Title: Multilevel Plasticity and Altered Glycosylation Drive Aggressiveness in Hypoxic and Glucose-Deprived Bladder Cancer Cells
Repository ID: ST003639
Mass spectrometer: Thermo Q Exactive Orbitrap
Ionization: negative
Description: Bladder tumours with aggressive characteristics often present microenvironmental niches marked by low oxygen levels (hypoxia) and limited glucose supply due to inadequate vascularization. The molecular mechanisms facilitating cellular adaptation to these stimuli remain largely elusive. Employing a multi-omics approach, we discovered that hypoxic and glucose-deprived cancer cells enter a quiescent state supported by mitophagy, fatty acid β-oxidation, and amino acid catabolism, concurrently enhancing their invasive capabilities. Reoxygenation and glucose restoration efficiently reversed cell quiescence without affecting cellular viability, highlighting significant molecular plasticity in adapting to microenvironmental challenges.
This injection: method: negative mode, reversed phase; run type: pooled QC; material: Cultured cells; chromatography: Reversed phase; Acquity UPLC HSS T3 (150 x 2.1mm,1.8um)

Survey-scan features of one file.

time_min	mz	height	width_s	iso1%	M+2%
15.29	351.253	5.8e4	16	-	-
15.29	719.490	5.4e4	39	-	-
15.29	175.025	4.9e4	19	-	-
15.29	209.969	4.7e4	7	-	-
15.29	101.933	4.7e4	20	-	-
15.29	323.222	4.7e4	5	-	-
15.29	351.186	4.7e4	23	-	-
15.31	171.831	3.1e5	23	-	-
15.31	127.025	1.7e5	34	-	-
15.31	773.537	1.6e5	103	66	-
15.31	165.019	1.1e5	25	-	-
15.31	185.033	9.8e4	48	-	-
15.31	356.977	4.0e4	17	-	-
15.33	121.943	8.6e4	27	-	-
15.33	173.829	8.1e4	27	-	-
15.33	194.906	7.1e4	24	-	-
15.33	196.853	6.3e4	23	-	-
15.35	200.062	8.9e4	35	-	-
15.35	522.324	5.6e4	12	-	-
15.35	154.965	5.4e4	37	-	-
15.35	202.009	5.3e4	13	-	-
15.35	169.928	4.5e4	5	-	-
15.38	264.969	2.3e5	179	-	-
15.38	160.935	1.6e5	20	-	-
15.38	135.044	9.4e4	8	-	-
15.38	134.899	7.0e4	49	-	-
15.38	155.865	6.7e4	17	-	-
15.38	269.213	5.9e4	104	-	-
15.38	152.986	5.4e4	23	-	-
15.38	134.852	4.8e4	8	-	-
15.38	406.951	4.5e4	8	-	-
15.38	185.118	4.5e4	7	-	-
15.38	360.971	3.8e4	9	-	-
15.40	153.868	1.1e5	20	-	-
15.40	195.811	7.6e4	17	-	-
15.40	194.856	6.9e4	27	-	-
15.40	137.966	5.9e4	17	-	-
15.40	370.995	5.3e4	37	-	-
15.40	163.026	4.6e4	9	-	-
15.40	201.906	3.9e4	8	-	-
